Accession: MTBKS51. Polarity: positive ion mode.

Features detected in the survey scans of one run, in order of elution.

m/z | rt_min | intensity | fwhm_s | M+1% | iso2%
626.643 | 17.17 | 4.9e1 | 3 | - | -
322.290 | 17.17 | 4.6e1 | 8 | - | -
935.745 | 17.17 | 3.6e1 | 4 | - | -
489.334 | 17.17 | 7.9e1 | 4 | - | -
474.387 | 17.17 | 7.7e1 | 5 | - | -
663.662 | 17.17 | 6.3e1 | 8 | - | -
675.516 | 17.17 | 5.3e1 | 4 | - | -
430.311 | 17.17 | 4.3e1 | 5 | - | -
610.622 | 17.18 | 1.2e2 | 3 | - | -
670.591 | 17.18 | 1.1e2 | 4 | - | -
545.467 | 17.18 | 1.0e2 | 4 | - | -
690.670 | 17.18 | 9.1e1 | 3 | - | -
688.528 | 17.18 | 6.9e1 | 7 | - | -
385.298 | 17.18 | 6.6e1 | 8 | - | -
711.599 | 17.18 | 6.4e1 | 6 | - | -
434.361 | 17.18 | 5.8e1 | 10 | - | -
716.694 | 17.18 | 5.0e1 | 8 | - | -
427.300 | 17.18 | 4.7e1 | 7 | - | -
424.363 | 17.19 | 1.4e2 | 16 | - | -
492.435 | 17.19 | 1.2e2 | 3 | - | -
512.510 | 17.19 | 1.1e2 | 13 | - | -
623.502 | 17.19 | 8.4e1 | 3 | - | -
313.235 | 17.19 | 7.1e1 | 19 | - | -
716.551 | 17.19 | 6.8e1 | 3 | - | -
707.499 | 17.19 | 6.6e1 | 6 | - | -
569.582 | 17.19 | 5.8e1 | 5 | - | -
612.186 | 17.19 | 4.6e1 | 4 | - | -
366.315 | 17.20 | 1.2e2 | 4 | - | -
504.434 | 17.20 | 1.1e2 | 3 | - | -
450.386 | 17.20 | 1.0e2 | 15 | - | -
617.471 | 17.20 | 9.8e1 | 12 | - | -
569.572 | 17.20 | 7.7e1 | 7 | - | -
583.597 | 17.20 | 6.5e1 | 22 | - | -
472.366 | 17.20 | 5.8e1 | 7 | - | -
705.512 | 17.20 | 5.7e1 | 4 | - | -
773.629 | 17.20 | 3.7e1 | 4 | - | -
703.693 | 17.20 | 3.2e1 | 5 | - | -
521.470 | 17.21 | 1.2e2 | 7 | - | -
518.451 | 17.21 | 1.2e2 | 5 | - | -
655.553 | 17.21 | 1.2e2 | 11 | - | -
662.649 | 17.21 | 1.2e2 | 2 | - | -
657.557 | 17.21 | 1.1e2 | 24 | - | -
462.387 | 17.21 | 1.1e2 | 62 | - | -
569.471 | 17.21 | 1.1e2 | 4 | - | -
436.378 | 17.21 | 9.2e1 | 13 | - | -
383.328 | 17.21 | 8.4e1 | 17 | - | -
460.364 | 17.21 | 8.2e1 | 8 | - | -
631.491 | 17.21 | 7.4e1 | 6 | - | -
498.491 | 17.21 | 6.7e1 | 4 | - | -
718.691 | 17.21 | 5.9e1 | 4 | - | -
747.579 | 17.21 | 5.7e1 | 4 | - | -
680.704 | 17.21 | 5.4e1 | 6 | - | -
369.313 | 17.21 | 5.3e1 | 3 | - | -
774.592 | 17.21 | 4.8e1 | 7 | - | -
627.524 | 17.22 | 1.3e2 | 24 | - | -
699.589 | 17.22 | 1.3e2 | 6 | - | -
674.638 | 17.22 | 1.2e2 | 9 | - | -
407.334 | 17.22 | 1.1e2 | 5 | - | -
595.589 | 17.22 | 1.1e2 | 6 | - | -
380.321 | 17.22 | 1.0e2 | 23 | - | -
661.632 | 17.22 | 6.4e1 | 5 | - | -
336.295 | 17.22 | 5.8e1 | 5 | - | -
521.459 | 17.22 | 1.4e2 | 6 | - | -
650.644 | 17.22 | 1.3e2 | 30 | - | -
520.466 | 17.22 | 1.3e2 | 16 | - | -
584.485 | 17.22 | 1.3e2 | 9 | - | -
610.612 | 17.22 | 1.2e2 | 5 | - | -
494.448 | 17.22 | 1.2e2 | 5 | - | -
471.366 | 17.22 | 1.2e2 | 5 | - | -
702.538 | 17.22 | 1.2e2 | 10 | - | -
366.317 | 17.22 | 1.1e2 | 9 | - | -
476.404 | 17.22 | 1.1e2 | 9 | - | -
660.637 | 17.22 | 1.1e2 | 5 | - | -
526.525 | 17.22 | 1.1e2 | 14 | - | -
394.334 | 17.22 | 1.1e2 | 19 | - | -
395.333 | 17.22 | 9.8e1 | 14 | - | -
525.410 | 17.22 | 9.3e1 | 4 | - | -
726.625 | 17.22 | 7.5e1 | 3 | - | -
630.482 | 17.22 | 6.5e1 | 7 | - | -
717.557 | 17.22 | 6.3e1 | 4 | - | -
382.321 | 17.22 | 4.9e1 | 3 | - | -
517.436 | 17.23 | 1.3e2 | 6 | - | -
676.653 | 17.23 | 1.2e2 | 8 | - | -
493.439 | 17.23 | 1.2e2 | 5 | - | -
488.393 | 17.23 | 1.0e2 | 28 | - | -
688.655 | 17.23 | 8.8e1 | 4 | - | -
713.609 | 17.23 | 6.9e1 | 9 | - | -
609.505 | 17.23 | 6.7e1 | 4 | - | -
742.609 | 17.23 | 6.7e1 | 3 | - | -
368.301 | 17.23 | 6.0e1 | 15 | - | -
444.337 | 17.23 | 5.3e1 | 11 | - | -
377.302 | 17.23 | 5.2e1 | 4 | - | -
640.560 | 17.24 | 1.4e2 | 5 | - | -
560.499 | 17.24 | 1.3e2 | 4 | - | -
497.393 | 17.24 | 1.0e2 | 4 | - | -
273.167 | 17.24 | 9.9e1 | 6 | - | -
781.614 | 17.24 | 5.2e1 | 5 | - | -
625.642 | 17.24 | 4.7e1 | 7 | - | -
616.468 | 17.25 | 1.1e2 | 4 | - | -
654.564 | 17.25 | 1.0e2 | 7 | - | -
